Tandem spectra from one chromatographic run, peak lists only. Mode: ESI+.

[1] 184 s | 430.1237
223.0517(100.0)
141.0097(78.6)
225.0492(32.7)
195.0571(25.5)
143.0063(21.1)
136.0622(17.2)
430.1286(11.5)
224.0543(9.5)
197.0546(7.5)
188.0829(6.1)

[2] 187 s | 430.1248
223.0510(100.0)
141.0099(50.2)
136.0613(39.4)
225.0480(31.4)
143.0070(20.2)
430.1270(18.6)
224.0558(14.1)
195.0562(12.5)
144.0636(8.9)
142.0127(6.4)

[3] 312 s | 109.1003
87.0034(100.0)
88.0038(77.2)
77.9983(63.9)
97.0091(53.9)
57.9342(49.5)
78.9981(47.9)
55.9338(38.7)
72.9363(30.7)
82.9964(26.2)
81.9365(26.0)

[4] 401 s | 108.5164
87.0036(100.0)
57.9341(97.5)
88.0038(87.8)
78.9983(68.5)
77.9983(52.4)
97.0091(46.1)
83.9962(30.0)
82.9964(29.7)
55.9335(27.3)
97.9996(26.1)

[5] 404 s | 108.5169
88.0040(100.0)
57.9342(78.1)
87.0035(54.4)
78.9984(52.9)
97.0093(41.9)
77.9982(30.8)
98.0005(25.2)
55.9339(21.9)
72.9364(18.5)
83.9965(18.4)

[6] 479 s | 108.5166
88.0037(100.0)
57.9340(56.8)
78.9983(54.6)
97.0089(35.4)
97.9997(22.2)
83.9961(20.2)
87.0031(14.0)
77.9982(9.5)
55.9338(7.7)
89.0018(6.5)

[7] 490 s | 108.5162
88.0038(100.0)
57.9342(95.3)
78.9983(59.2)
97.0093(44.6)
97.9995(24.6)
83.9964(21.2)
87.0029(13.9)
77.9979(12.6)
93.0016(12.0)
98.9604(8.3)

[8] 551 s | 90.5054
57.9342(100.0)
59.9296(38.0)
78.9977(21.2)
88.0032(14.9)
84.9932(12.0)
65.9910(9.4)
79.9960(7.9)
55.9344(6.5)
61.9280(5.8)
83.9967(5.7)

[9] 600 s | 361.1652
163.0747(100.0)
105.0330(74.2)
164.0782(11.3)
223.0256(10.1)
211.0267(8.2)
106.0358(6.8)
77.0373(6.7)
164.9960(6.1)
185.0096(5.9)
131.0004(5.1)

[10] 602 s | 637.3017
637.3076(100.0)
337.0238(41.0)
393.0866(31.3)
581.2449(21.2)
525.1819(17.7)
147.1163(14.2)
239.0466(7.4)
57.0694(7.2)
394.0912(6.7)
582.2479(6.7)

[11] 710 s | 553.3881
553.3917(100.0)
313.1785(14.1)
550.6267(3.3)
551.3536(3.3)
551.6354(2.6)

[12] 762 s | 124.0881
124.0862(100.0)
42.0335(61.5)
122.0945(8.9)
83.0590(7.2)
80.0488(6.2)

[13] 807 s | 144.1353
62.9281(100.0)
88.0751(90.2)
131.9609(46.7)
121.9662(35.4)
103.9539(27.6)
64.9264(23.3)
133.9595(12.0)
71.0488(9.0)
105.9534(6.6)
89.0759(5.1)

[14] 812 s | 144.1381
88.0748(100.0)
62.9285(97.0)
131.9608(49.9)
64.9268(24.1)
103.9553(23.8)
121.9655(18.2)
133.9579(9.7)
123.9635(8.2)
105.9529(6.5)
71.0484(6.3)

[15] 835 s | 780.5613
184.0726(100.0)
146.9810(22.1)
780.5549(15.2)
86.0954(5.7)
185.0767(2.9)
124.9994(2.5)
597.4819(2.2)

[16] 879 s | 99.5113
88.0037(100.0)
57.9340(87.1)
78.9980(47.0)
97.0089(35.0)
89.0015(32.0)
79.9960(31.3)
59.9294(27.0)
83.9960(21.9)
74.9370(21.2)
98.0014(14.1)

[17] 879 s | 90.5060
57.9342(100.0)
59.9295(36.7)
88.0036(24.2)
78.9981(13.6)
89.0013(12.0)
83.9967(7.9)
61.9267(5.0)
84.9449(4.8)
83.9368(4.0)
79.9960(3.4)

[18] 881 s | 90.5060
57.9341(100.0)
59.9296(40.4)
88.0037(26.7)
78.9983(11.3)
84.9447(8.0)
89.0008(7.6)
79.9962(4.9)
61.9268(4.8)
80.9400(3.7)
65.9911(3.6)

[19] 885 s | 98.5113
88.0037(100.0)
57.9339(55.7)
97.0090(44.2)
78.9981(43.4)
59.9297(35.8)
89.0010(23.0)
83.9957(19.8)
79.9954(15.6)
87.0035(14.7)
88.0234(12.6)

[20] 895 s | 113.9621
88.0035(100.0)
57.9343(70.5)
78.9986(66.5)
72.9364(48.7)
59.9295(42.8)
89.0014(41.1)
97.0086(39.1)
98.0008(27.2)
79.9959(20.7)
83.9966(18.8)

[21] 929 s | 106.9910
87.0037(100.0)
77.9983(70.9)
55.9338(36.9)
82.9965(30.6)
72.9366(27.8)
81.9368(24.6)
96.0091(24.3)
86.0055(15.7)
99.9473(14.7)
68.9935(12.6)

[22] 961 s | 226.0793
145.9292(100.0)
56.9415(41.6)
163.9394(41.3)
97.9677(35.9)
141.9578(29.4)
55.9336(26.6)
72.9365(17.6)
128.9503(14.0)
96.9600(13.1)
100.9315(13.0)

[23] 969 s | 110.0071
87.0033(100.0)
77.9980(81.6)
82.9960(44.5)
55.9339(28.8)
72.9364(27.8)
57.9342(26.4)
78.9986(24.5)
81.9364(20.7)
96.0093(19.0)
68.9931(13.1)

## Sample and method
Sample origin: Mus musculus
Mass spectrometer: impact II
Material: liver
Method: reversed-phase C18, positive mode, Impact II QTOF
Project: Analysis of dietary 13C6 isotope tracing through untargeted metabolomics - Reversephasepositive part
